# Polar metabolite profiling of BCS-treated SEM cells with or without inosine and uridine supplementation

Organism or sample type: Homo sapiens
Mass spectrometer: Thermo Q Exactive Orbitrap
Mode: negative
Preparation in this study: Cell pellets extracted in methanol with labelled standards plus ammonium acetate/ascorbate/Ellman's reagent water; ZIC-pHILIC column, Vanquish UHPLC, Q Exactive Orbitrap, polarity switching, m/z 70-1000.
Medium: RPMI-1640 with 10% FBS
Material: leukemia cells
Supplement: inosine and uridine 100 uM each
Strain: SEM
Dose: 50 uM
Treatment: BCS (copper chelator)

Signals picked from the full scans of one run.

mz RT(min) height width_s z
461.074 7.42 1.4e5 8 -
197.023 7.42 1.2e5 9 -
379.032 7.43 8.5e5 21 -
439.148 7.43 4.7e5 16 -
378.048 7.43 2.7e5 23 -
397.043 7.43 1.6e5 13 -
479.084 7.43 1.2e5 8 -
171.008 7.45 5.3e5 14 -
393.048 7.45 4.9e5 20 -
199.806 7.45 2.6e5 14 -
408.046 7.45 1.8e5 15 -
334.057 7.45 1.5e5 8 -
410.046 7.45 1.3e5 10 -
145.007 7.47 1.1e6 24 -
145.032 7.47 4.9e5 20 -
344.031 7.47 4.3e5 22 -
318.035 7.47 2.5e5 18 -
232.984 7.47 2.0e5 5 -
289.037 7.49 1.4e6 25 -
294.069 7.49 4.6e5 20 -
402.117 7.49 2.1e5 9 -
253.057 7.49 1.9e5 14 -
220.984 7.49 1.8e5 16 -
167.990 7.49 1.5e5 30 -
409.043 7.51 6.9e5 26 -
174.963 7.51 2.5e5 5 -
437.074 7.51 2.0e5 7 -
130.052 7.53 9.2e5 18 -
144.996 7.53 8.8e5 6 -
134.866 7.53 4.6e5 21 -
222.992 7.53 3.7e5 20 -
665.121 7.53 3.6e5 17 -
292.072 7.55 1.6e6 21 1
242.080 7.55 1.3e6 21 -
132.869 7.55 8.8e5 51 -
158.995 7.55 5.3e5 20 -
375.998 7.55 3.7e5 24 -
371.047 7.55 3.3e5 30 -
147.034 7.55 2.3e5 7 -
134.047 7.55 2.2e5 15 -
329.032 7.57 1.2e6 11 -
308.099 7.57 4.5e5 15 -
148.023 7.57 4.5e5 22 -
216.000 7.57 3.7e5 17 -
282.055 7.57 1.8e5 21 -
664.118 7.59 1.1e6 15 -
198.983 7.59 4.2e5 13 -
86.001 7.59 4.0e5 15 -
214.013 7.59 2.4e5 21 -
303.049 7.59 2.0e5 5 -
216.994 7.61 1.4e6 20 -
215.033 7.61 1.0e6 24 -
319.031 7.61 6.3e5 20 -
187.026 7.61 3.4e5 22 -
395.083 7.61 1.7e5 13 -
289.020 7.61 1.6e5 11 -
144.970 7.63 1.6e6 9 -
144.967 7.63 1.0e6 8 -
196.986 7.63 9.8e5 16 -
145.002 7.63 7.1e5 5 -
228.010 7.63 6.9e5 20 -
183.007 7.63 5.5e5 21 -
75.009 7.63 5.0e5 10 -
291.072 7.63 3.1e5 26 -
152.997 7.63 2.6e5 24 -
219.051 7.65 8.9e5 30 -
305.051 7.65 6.0e5 24 -
401.057 7.65 5.0e5 20 -
160.992 7.65 4.9e5 14 -
231.062 7.65 4.7e5 9 -
312.065 7.65 4.0e5 13 -
246.026 7.65 2.7e5 11 -
356.055 7.65 2.3e5 7 -
199.026 7.65 2.2e5 8 -
137.026 7.65 1.7e5 17 -
175.015 7.66 1.2e6 15 -
175.086 7.66 1.0e6 15 -
165.033 7.66 8.2e5 6 -
215.056 7.66 7.1e5 14 -
409.099 7.66 6.1e5 35 -
123.063 7.66 4.7e5 16 -
164.984 7.66 3.5e5 10 -
279.072 7.66 1.9e5 20 -
201.022 7.68 1.3e6 29 -
145.027 7.68 8.2e5 24 -
269.014 7.68 5.0e5 9 -
155.036 7.68 4.8e5 15 -
217.036 7.68 4.6e5 18 -
178.976 7.68 3.8e5 14 -
166.016 7.68 3.6e5 43 -
578.948 7.68 3.5e5 15 -
246.020 7.68 3.3e5 15 -
245.007 7.68 3.0e5 14 -
367.068 7.68 2.7e5 8 -
112.989 7.70 1.5e6 14 -
247.046 7.70 1.2e6 17 -
308.067 7.70 1.2e6 15 -
118.052 7.70 1.0e6 11 -
391.088 7.70 8.5e5 15 1
244.023 7.70 8.3e5 11 -
124.989 7.70 6.4e5 11 -
175.040 7.70 5.9e5 11 -
237.062 7.70 5.3e5 14 -
426.937 7.70 5.0e5 14 -
73.029 7.70 4.7e5 10 -
233.030 7.70 4.6e5 14 -
201.041 7.70 4.4e5 18 -
133.016 7.70 4.2e5 37 -
191.037 7.70 3.9e5 8 -
232.055 7.70 3.4e5 16 -
295.067 7.70 3.4e5 22 -
72.993 7.70 2.8e5 9 -
222.999 7.70 2.8e5 13 -
384.067 7.70 2.4e5 15 -
285.025 7.70 2.3e5 15 -
223.046 7.70 2.1e5 24 -
92.928 7.72 1.3e6 13 -
379.068 7.72 1.3e6 7 -
586.992 7.72 1.3e6 7 -
75.009 7.72 9.9e5 9 -
94.925 7.72 9.0e5 17 -
410.960 7.72 8.6e5 7 -
125.026 7.72 7.3e5 17 -
260.992 7.72 7.1e5 8 -
382.080 7.72 7.0e5 6 -
318.051 7.72 6.7e5 38 -
275.041 7.72 6.0e5 21 -
293.051 7.72 5.8e5 9 -
86.001 7.72 5.7e5 9 -
276.987 7.72 5.5e5 9 -
162.042 7.72 4.9e5 17 -
217.030 7.72 4.8e5 18 -
274.056 7.72 4.0e5 5 -
277.943 7.72 3.8e5 6 -
179.020 7.72 3.0e5 20 -
367.070 7.72 2.9e5 10 -
201.018 7.72 2.9e5 23 -
169.009 7.72 2.6e5 25 -
437.074 7.72 2.5e5 17 -
112.014 7.72 2.2e5 14 -
170.010 7.72 1.9e5 37 -
229.035 7.72 1.9e5 28 -
357.067 7.74 1.6e6 11 1
127.005 7.74 9.1e5 18 -
211.002 7.74 8.9e5 13 -
369.084 7.74 7.6e5 15 -
233.067 7.74 6.7e5 17 -
200.025 7.74 4.0e5 13 -
174.999 7.74 4.0e5 9 -
165.097 7.74 4.0e5 10 -
246.057 7.74 3.9e5 17 -
329.073 7.74 3.5e5 9 -
175.053 7.74 3.3e5 8 -
371.083 7.74 2.9e5 13 -
183.014 7.74 2.4e5 41 -
407.083 7.74 2.1e5 10 -
174.963 7.76 1.5e6 5 -
235.046 7.76 1.1e6 35 -
278.002 7.76 5.5e5 17 -
263.041 7.76 4.5e5 28 -
193.036 7.76 3.7e5 22 -
207.015 7.76 2.6e5 12 -
207.051 7.76 2.2e5 6 -
201.052 7.78 6.1e5 16 -
249.062 7.78 5.1e5 18 -
139.986 7.78 2.9e5 20 -
134.896 7.78 2.5e5 29 -
332.075 7.80 6.3e5 33 -
178.993 7.80 2.2e5 8 -
366.056 7.82 9.4e5 18 -
439.090 7.82 6.8e5 10 -
381.084 7.82 4.5e5 21 -
185.987 7.82 4.2e5 52 -
258.985 7.82 3.1e5 15 -
421.079 7.82 1.5e5 8 -
348.062 7.84 1.2e6 25 -
383.064 7.84 1.2e6 21 -
255.992 7.84 1.1e6 14 -
382.965 7.84 4.4e5 18 -
477.069 7.84 2.1e5 15 -
163.062 7.84 2.1e5 20 -
138.016 7.84 2.0e5 12 -
127.041 7.84 1.2e5 8 -
402.013 7.86 5.4e5 8 -
563.949 7.86 4.4e5 24 -
242.176 7.86 2.0e5 15 -
409.079 7.86 1.5e5 10 -
92.047 7.86 1.3e5 8 -
363.093 7.86 1.2e5 8 -
330.051 7.86 1.1e5 7 -
494.083 7.86 9.9e4 6 -
346.056 7.88 9.9e5 20 -
272.944 7.88 2.3e5 9 -
700.079 7.88 2.1e5 12 -
154.982 7.88 1.6e5 9 -
85.004 7.88 1.6e5 14 -
243.051 7.88 1.2e5 8 -
393.981 7.88 1.1e5 9 -
432.024 7.89 4.3e5 12 -
168.044 7.89 3.8e5 18 -
